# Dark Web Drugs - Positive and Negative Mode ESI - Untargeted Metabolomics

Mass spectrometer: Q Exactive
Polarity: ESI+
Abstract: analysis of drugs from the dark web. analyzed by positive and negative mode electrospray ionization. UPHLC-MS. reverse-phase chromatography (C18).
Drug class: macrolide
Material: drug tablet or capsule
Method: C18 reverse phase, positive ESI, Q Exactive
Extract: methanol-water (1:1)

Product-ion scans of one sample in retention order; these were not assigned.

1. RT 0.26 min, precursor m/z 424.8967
#mass/charge INTENSITY
90.9765 100
220.9344 62
288.9216 39

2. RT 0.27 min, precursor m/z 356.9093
#mass/charge INTENSITY
90.9766 100
220.9342 62
288.9222 26
299.9737 6

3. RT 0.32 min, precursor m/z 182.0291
#mass/charge INTENSITY
116.9661 10
130.9817 17
144.9974 12
156.9972 6
159.0130 100

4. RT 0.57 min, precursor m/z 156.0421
#mass/charge INTENSITY
72.9373 9
73.9379 4
74.0966 18
90.9476 3
113.9639 9
114.9659 7
130.0630 11
131.9741 5
132.9766 8
156.0419 100

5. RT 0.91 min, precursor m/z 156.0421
#mass/charge INTENSITY
72.9373 6
73.9377 3
74.0966 16
96.9377 3
113.9634 6
114.9660 3
130.0626 11
131.9739 4
132.9590 3
156.0419 100

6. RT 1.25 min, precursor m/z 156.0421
#mass/charge INTENSITY
72.9374 5
74.0966 15
90.9473 3
96.9374 2
113.9635 6
114.9660 6
130.0625 13
131.9741 4
132.9754 3
156.0420 100

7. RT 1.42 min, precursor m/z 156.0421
#mass/charge INTENSITY
72.9374 7
73.9380 2
74.0965 15
96.9376 2
113.9636 8
114.9646 5
115.9642 2
130.0627 14
131.9737 4
156.0419 100

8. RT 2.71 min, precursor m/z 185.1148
#mass/charge INTENSITY
84.9597 57
102.9701 9
116.0018 4
120.9805 5
125.9864 4
134.0123 4
143.9967 12
162.0072 19
180.0173 2
185.1146 100

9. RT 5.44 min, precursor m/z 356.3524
#mass/charge INTENSITY
55.1920 5
73.6241 6
74.7330 6
84.5347 11
88.0755 13
125.0482 6
134.6402 6
356.3517 100

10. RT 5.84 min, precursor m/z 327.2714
#mass/charge INTENSITY
69.0704 4
77.0055 15
89.0594 6
95.0157 100
97.1011 4
99.9849 4
109.0309 4
267.2473 4
310.3111 13
327.2698 33

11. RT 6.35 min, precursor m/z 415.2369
#mass/charge INTENSITY
119.0853 100
295.1927 4
313.2039 28
331.2150 18
367.1490 3

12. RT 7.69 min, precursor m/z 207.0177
#mass/charge INTENSITY
115.9640 100
116.9718 5
124.0869 6
133.9745 38
156.9905 5
165.1135 5
165.9913 7
184.0013 12

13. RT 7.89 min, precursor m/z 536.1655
#mass/charge INTENSITY
73.0470 10
91.0574 22
149.0446 15
167.0552 36
239.0947 9
281.0520 11
299.0616 100
344.9771 11
359.0284 8
415.0366 10

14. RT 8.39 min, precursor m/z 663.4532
#mass/charge INTENSITY
57.0703 24
307.1089 4
327.0772 26
383.1400 44
439.2038 62
495.2654 100
551.3273 44
563.1943 3
607.3891 17
663.4458 4

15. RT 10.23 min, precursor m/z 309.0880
#mass/charge INTENSITY
90.9766 36
121.9658 4
138.9922 5
210.0082 4
227.0351 13
228.0189 12
229.0143 10
251.0348 5
268.0614 100
309.0878 11

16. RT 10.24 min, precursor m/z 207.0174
#mass/charge INTENSITY
115.9639 100
116.9716 6
133.9744 35
156.9904 6
165.9907 8
184.0012 13
